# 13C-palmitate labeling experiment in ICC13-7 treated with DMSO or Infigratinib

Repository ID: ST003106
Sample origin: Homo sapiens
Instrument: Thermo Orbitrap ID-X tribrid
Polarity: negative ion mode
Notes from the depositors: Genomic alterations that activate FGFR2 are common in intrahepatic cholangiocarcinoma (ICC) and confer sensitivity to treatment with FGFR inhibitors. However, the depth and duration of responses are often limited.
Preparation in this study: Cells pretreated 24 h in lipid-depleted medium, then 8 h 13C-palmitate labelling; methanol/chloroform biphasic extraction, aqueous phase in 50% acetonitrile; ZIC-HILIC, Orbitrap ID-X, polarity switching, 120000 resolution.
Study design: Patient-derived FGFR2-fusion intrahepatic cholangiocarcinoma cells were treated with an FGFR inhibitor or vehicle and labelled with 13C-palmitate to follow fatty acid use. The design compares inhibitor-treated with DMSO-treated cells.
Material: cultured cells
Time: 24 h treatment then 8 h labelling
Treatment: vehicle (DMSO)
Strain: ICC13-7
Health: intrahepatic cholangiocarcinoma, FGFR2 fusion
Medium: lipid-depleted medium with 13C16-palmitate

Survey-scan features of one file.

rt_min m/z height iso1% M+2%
3.33 134.895 3.2e5 - -
3.33 146.028 2.9e5 5 4
3.35 101.061 7.0e5 - -
3.35 127.076 5.9e5 - -
3.35 192.067 3.4e5 - -
3.35 82.954 3.2e5 - -
3.35 174.023 1.8e5 - -
3.35 122.061 1.3e5 - -
3.35 192.034 1.1e5 - -
3.35 96.970 1.0e5 - -
3.35 79.957 8.8e4 - -
3.35 143.035 8.7e4 11 -
3.35 371.059 8.6e4 20 -
3.36 129.056 7.5e5 - -
3.36 176.039 5.1e5 6 -
3.36 127.076 1.9e5 - -
3.39 186.063 1.4e6 5 -
3.39 234.081 1.3e6 11 -
3.39 134.895 1.0e6 - -
3.39 236.087 7.4e5 - -
3.39 103.040 4.1e5 11 -
3.39 144.067 3.7e5 10 -
3.39 146.028 2.4e5 6 -
3.39 259.076 2.3e5 - -
3.39 144.030 2.0e5 - -
3.39 184.009 1.7e5 - -
3.39 261.083 1.4e5 - -
3.39 149.987 1.1e5 - -
3.39 115.040 1.0e5 - -
3.39 137.072 9.7e4 - -
3.39 243.146 9.0e4 - -
3.39 176.056 8.3e4 - -
3.39 171.114 7.4e4 - -
3.40 131.071 1.5e5 - -
3.42 113.036 1.6e6 - -
3.42 103.040 1.5e6 3 -
3.42 76.970 1.5e6 - -
3.42 156.052 1.4e6 13 -
3.42 117.056 1.0e6 5 -
3.42 133.087 8.6e5 6 -
3.42 145.087 8.4e5 - -
3.42 188.093 6.2e5 - -
3.42 227.090 5.1e5 - -
3.42 155.057 4.8e5 - -
3.42 270.096 3.4e5 - -
3.42 187.098 3.1e5 7 -
3.42 303.142 3.1e5 - -
3.42 71.050 3.0e5 - -
3.42 344.169 3.0e5 - -
3.42 301.163 2.9e5 - -
3.42 192.067 2.9e5 - -
3.42 147.066 2.7e5 - -
3.42 178.018 2.4e5 - -
3.42 136.892 2.3e5 - -
3.42 229.069 2.2e5 - -
3.42 177.057 2.2e5 - -
3.42 187.084 2.1e5 - -
3.42 176.039 2.1e5 15 14
3.42 117.019 1.9e5 - -
3.42 133.992 1.9e5 - -
3.42 137.036 1.8e5 - -
3.42 161.082 1.8e5 - -
3.42 299.122 1.7e5 - -
3.42 164.002 1.6e5 - -
3.42 192.026 1.6e5 - -
3.42 171.103 1.6e5 - -
3.42 217.108 1.5e5 - -
3.42 229.131 1.4e5 - -
3.42 178.047 1.4e5 - -
3.42 204.036 1.3e5 - -
3.42 171.057 1.3e5 16 -
3.42 261.091 1.2e5 - -
3.42 145.098 1.2e5 - -
3.42 155.002 1.2e5 - -
3.42 387.174 1.2e5 - -
3.42 385.195 1.1e5 - -
3.42 105.056 1.1e5 - -
3.42 201.077 1.1e5 - -
3.42 84.009 1.0e5 - -
3.42 199.098 1.0e5 - -
3.42 114.031 9.7e4 - -
3.42 169.098 9.7e4 - -
3.42 129.092 9.1e4 - -
3.42 428.201 8.7e4 - -
3.42 215.092 8.4e4 - -
3.42 203.129 7.8e4 - -
3.42 324.193 7.6e4 - -
3.44 190.054 1.5e6 7 5
3.44 131.071 8.3e5 5 -
3.44 143.071 5.4e5 6 7
3.44 141.056 4.5e5 - -
3.44 159.066 3.5e5 - -
3.44 170.050 3.0e5 - -
3.44 164.050 2.7e5 7 33
3.44 177.032 2.7e5 11 -
3.44 173.082 2.3e5 9 -
3.44 184.019 2.3e5 - -
3.44 185.013 1.8e5 - -
3.44 133.042 1.5e5 - -
3.44 187.109 1.3e5 - -
3.44 106.981 1.3e5 - -
3.44 163.042 1.2e5 - -
3.44 139.051 1.2e5 - -
3.44 197.529 1.1e5 - -
3.44 111.009 1.1e5 - -
3.44 135.895 9.4e4 - -
3.44 189.113 9.1e4 - -
3.44 161.046 9.0e4 - -
3.44 162.069 9.0e4 - -
3.44 189.068 8.6e4 - -
3.44 114.020 8.2e4 - -
3.44 154.051 8.1e4 - -
3.44 183.012 7.7e4 - -
3.44 175.061 7.7e4 - -
3.46 258.096 8.6e5 6 -
3.46 207.069 8.1e5 - -
3.46 149.044 7.5e5 - -
3.46 184.020 4.7e5 - -
3.46 215.090 4.4e5 - -
3.46 186.063 3.6e5 - -
3.46 296.082 3.5e5 - -
3.46 143.057 3.5e5 - -
3.46 373.195 2.1e5 11 -
3.46 375.174 2.0e5 - -
3.46 220.065 1.6e5 - -
3.46 100.004 1.6e5 - -
3.46 416.201 1.5e5 - -
3.46 457.227 1.5e5 - -
3.46 332.169 1.1e5 - -
3.46 157.123 1.1e5 - -
3.46 180.034 9.7e4 - -
3.46 149.546 8.6e4 - -
3.46 213.078 8.4e4 - -
3.47 101.061 4.4e5 - -
3.47 129.019 1.3e5 - -
3.47 157.051 1.3e5 - -
3.47 193.054 1.1e5 - -
3.47 157.042 1.0e5 - -
3.50 73.030 6.1e5 - -
3.50 132.012 4.6e5 3 -
3.50 403.120 1.7e5 - -
3.50 143.108 1.5e5 9 -
3.50 367.143 8.9e4 - -
3.51 119.071 1.3e6 3 -
3.51 134.895 6.7e5 - -
3.51 136.892 3.0e5 - -
3.51 110.976 2.4e5 - -
3.51 172.098 1.0e5 13 -
3.51 100.986 9.9e4 - -
3.51 202.080 7.9e4 - -
3.53 115.076 7.6e5 - -
3.53 117.929 2.8e5 - -
3.55 141.924 2.4e5 - -
3.57 135.945 1.3e5 - -
3.57 189.034 1.3e5 - -
3.57 176.047 1.2e5 17 -
3.57 193.054 1.0e5 - -
3.57 176.043 1.0e5 21 -
3.57 144.030 8.9e4 - -
3.57 115.004 7.5e4 - -
3.58 119.071 7.3e5 - -
3.58 194.906 2.1e5 - -
3.58 129.019 2.1e5 5 -
3.58 157.051 7.4e4 - -
3.61 71.025 1.6e5 - -
3.61 100.986 1.2e5 - -
3.61 88.040 1.1e5 - -
3.62 175.043 1.4e6 10 5
3.62 119.071 6.6e5 - -
3.62 115.076 5.1e5 - -
3.62 134.895 5.0e5 - -
3.62 130.051 2.6e5 5 25
3.62 129.056 9.1e4 - -
3.62 131.071 7.8e4 - -
3.64 207.069 1.0e6 - -
3.64 117.929 3.2e5 - -
3.64 95.980 1.4e5 - -
3.64 176.043 8.8e4 - -
3.64 71.014 8.7e4 - -
3.66 182.013 1.6e6 - -
3.66 121.041 4.6e5 - -
3.68 115.004 5.2e5 5 1
3.68 136.892 1.7e5 - -
3.68 103.040 1.7e5 - -
3.69 175.043 1.3e6 - -
3.69 115.004 7.6e5 4 1
3.69 134.895 5.7e5 - -
3.69 130.051 2.4e5 - -
3.69 143.108 1.2e5 - -
3.69 166.018 9.8e4 5 19
3.69 157.123 7.8e4 - -
3.72 115.004 5.9e5 5 1
3.72 194.906 2.1e5 - -
3.72 100.986 1.2e5 - -
3.73 182.013 1.5e6 - -
3.73 178.051 4.7e5 - -
3.75 212.075 9.6e5 - -
3.75 115.004 7.4e5 - -
3.75 180.058 3.0e5 - -
3.75 117.929 2.9e5 - -
